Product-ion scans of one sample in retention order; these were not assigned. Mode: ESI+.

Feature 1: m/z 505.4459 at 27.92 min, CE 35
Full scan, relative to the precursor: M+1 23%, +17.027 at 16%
top, >50%: 254.8490,313.1091,389.3274,487.5122
high, 15-50%: 233.0193,275.2207,413.1635,432.2550,463.4499,474.0110,478.0478

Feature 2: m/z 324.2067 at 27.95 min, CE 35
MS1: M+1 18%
top, >50%: 268.1205
low, <4%: 212.1340,279.0600,283.0054

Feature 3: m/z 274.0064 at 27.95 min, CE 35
top, >50%: 255.2389,256.0255
high, 15-50%: 106.9547,114.9541,213.2207,250.9531,265.2293
mid, 4-15%: 94.9561,214.1436,245.9375

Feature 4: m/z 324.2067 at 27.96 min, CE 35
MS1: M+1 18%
top, >50%: 268.1646,269.1419
low, <4%: 212.1491,213.0911,280.0846,283.8958,307.0332

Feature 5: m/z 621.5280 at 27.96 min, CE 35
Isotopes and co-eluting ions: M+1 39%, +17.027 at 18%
top, >50%: 231.0198,453.0975,573.9770,576.6045,585.7870,603.3173
high, 15-50%: 313.2122,561.7887,566.7637

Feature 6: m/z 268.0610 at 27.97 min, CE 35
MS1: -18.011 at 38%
top, >50%: 212.1054,226.8674,250.0428
high, 15-50%: 108.9146,182.1496,196.0201,211.1416,249.1092
mid, 4-15%: 135.9540,137.1197,140.0612,141.9282,165.2138,166.0968,194.0866,195.0587,197.0042,198.2150,205.0522,244.8716,251.1965,258.0358

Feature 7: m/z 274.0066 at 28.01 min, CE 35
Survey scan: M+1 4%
top, >50%: 233.0204,255.1718,256.1371
high, 15-50%: 164.0389,201.1701,230.1737,242.1842
mid, 4-15%: 138.8594,148.1148,163.1113,174.8716,189.1280

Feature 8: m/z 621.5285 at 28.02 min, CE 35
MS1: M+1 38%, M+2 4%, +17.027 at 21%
top, >50%: 291.2104,312.7605,463.1478,582.9096,593.2532,603.1763,604.3326,606.1987

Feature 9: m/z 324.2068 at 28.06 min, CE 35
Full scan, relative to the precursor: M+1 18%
top, >50%: 268.1712
low, <4%: 212.0751,279.1494,283.0134

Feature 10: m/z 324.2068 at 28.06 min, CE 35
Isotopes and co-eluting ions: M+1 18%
top, >50%: 268.1670,269.1155
low, <4%: 212.1459,213.2113,280.1686,283.9595,307.1042

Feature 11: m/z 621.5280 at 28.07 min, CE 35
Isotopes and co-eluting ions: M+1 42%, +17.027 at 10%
top, >50%: 253.0600,296.3546,575.3013
high, 15-50%: 327.2453,585.3020,593.5234,603.5629

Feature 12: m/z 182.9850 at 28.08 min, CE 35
top, >50%: 141.9025
low, <4%: 165.0075

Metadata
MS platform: LTQ-FT (Thermo Fisher Scientific)
Sample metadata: blank injection
Dataset: LC-MS analysis of parsley
Accession: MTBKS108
